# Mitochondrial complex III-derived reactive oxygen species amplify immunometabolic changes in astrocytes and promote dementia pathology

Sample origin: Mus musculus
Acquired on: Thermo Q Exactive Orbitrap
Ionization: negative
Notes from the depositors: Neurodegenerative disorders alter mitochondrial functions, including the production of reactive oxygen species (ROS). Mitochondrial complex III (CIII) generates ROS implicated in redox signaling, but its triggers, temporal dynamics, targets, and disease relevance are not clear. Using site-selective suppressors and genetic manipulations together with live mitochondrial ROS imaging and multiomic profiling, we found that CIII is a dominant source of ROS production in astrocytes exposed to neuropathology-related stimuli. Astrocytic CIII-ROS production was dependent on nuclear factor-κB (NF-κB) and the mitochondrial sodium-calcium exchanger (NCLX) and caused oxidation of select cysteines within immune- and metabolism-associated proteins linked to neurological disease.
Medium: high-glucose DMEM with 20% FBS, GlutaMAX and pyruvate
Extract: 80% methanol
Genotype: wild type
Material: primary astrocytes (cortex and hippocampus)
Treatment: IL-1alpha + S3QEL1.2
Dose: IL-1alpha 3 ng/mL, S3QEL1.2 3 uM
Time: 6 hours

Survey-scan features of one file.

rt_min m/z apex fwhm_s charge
15.81 227.101 2.0e5 24 -
15.81 243.075 1.6e5 25 -
15.81 241.086 6.5e4 36 -
15.81 363.021 5.8e4 28 -
15.81 170.997 3.7e4 149 -
15.81 309.104 3.6e4 22 -
15.81 373.194 3.4e4 19 -
15.81 121.041 2.3e4 8 -
15.83 319.063 2.5e5 23 -
15.83 204.033 1.4e5 27 -
15.83 385.016 1.4e5 25 -
15.83 433.144 4.0e4 16 -
15.83 482.980 3.4e4 27 -
15.83 363.034 2.4e4 23 -
15.85 248.023 2.7e5 23 1
15.85 308.072 2.6e4 60 -
15.85 130.039 2.6e4 103 -
15.85 504.977 2.5e4 24 -
15.85 343.034 2.5e4 20 -
15.85 145.106 2.4e4 13 -
15.85 230.075 2.4e4 24 -
15.87 154.062 8.1e4 69 -
15.87 203.057 8.0e4 36 -
15.87 135.031 4.1e4 8 -
15.87 121.040 2.6e4 12 -
15.87 228.104 2.4e4 18 -
15.89 313.186 1.2e5 22 -
15.89 325.066 7.1e4 29 -
15.89 307.080 5.7e4 116 -
15.89 239.140 3.8e4 192 -
15.91 287.110 1.2e5 28 -
15.93 135.020 3.1e4 206 -
15.93 414.851 2.9e4 76 -
15.93 149.036 2.5e4 118 -
15.95 126.056 5.8e4 60 -
15.95 135.031 3.6e4 8 -
16.00 233.030 1.0e5 14 -
16.00 191.029 5.2e4 18 -
16.02 210.932 2.3e5 62 -
16.02 154.928 1.5e5 35 -
16.02 145.062 8.9e4 69 -
16.02 209.934 5.0e4 65 -
16.02 124.007 4.1e4 64 -
16.02 156.925 3.9e4 88 -
16.06 298.919 2.8e4 25 -
16.06 121.040 2.6e4 33 -
16.13 173.095 3.6e4 23 -
16.13 341.191 3.6e4 20 -
16.17 191.011 4.6e4 67 -
16.19 309.037 3.2e4 28 -
16.21 391.040 1.8e5 32 -
16.21 413.022 7.7e4 37 -
16.21 173.096 5.8e4 9 -
16.21 489.019 4.8e4 33 -
16.23 487.014 3.5e4 28 -
16.25 619.304 5.2e4 16 -
16.25 132.086 3.7e4 24 -
16.25 348.220 2.6e4 15 -
16.27 369.058 9.2e4 28 -
16.27 315.116 8.3e4 28 1
16.27 173.097 6.5e4 18 -
16.27 521.327 5.2e4 16 -
16.27 383.193 4.5e4 18 -
16.27 467.035 4.5e4 32 -
16.27 277.089 3.4e4 31 -
16.27 371.040 2.9e4 29 -
16.27 169.098 2.7e4 112 -
16.29 369.198 2.2e5 18 1
16.29 445.193 1.5e5 19 1
16.29 174.102 1.4e5 24 -
16.29 467.175 9.6e4 19 -
16.29 543.170 8.7e4 20 -
16.29 353.072 5.3e4 29 -
16.29 489.157 4.6e4 20 -
16.29 258.082 4.4e4 23 -
16.29 397.119 4.2e4 28 -
16.29 191.027 3.0e4 23 -
16.29 397.048 2.9e4 29 -
16.29 233.060 2.6e4 28 -
16.29 641.286 2.4e4 9 -
16.31 132.030 1.3e5 109 -
16.31 209.081 1.1e5 27 -
16.31 337.111 9.9e4 31 -
16.31 156.078 8.7e4 24 -
16.31 231.063 7.7e4 28 -
16.31 451.201 4.4e4 19 -
16.31 211.078 3.7e4 25 -
16.34 347.216 2.0e5 19 -
16.34 565.153 5.7e4 23 -
16.34 174.954 4.4e4 61 -
16.34 485.026 3.8e4 28 -
16.34 195.086 3.1e4 22 -
16.36 375.066 1.1e5 34 -
16.36 232.979 9.3e4 112 -
16.36 173.957 6.1e4 61 -
16.36 489.001 3.5e4 36 -
16.38 235.953 2.0e5 60 -
16.38 511.000 3.6e4 36 -
16.38 587.135 2.8e4 22 -
16.40 286.912 5.9e4 56 -
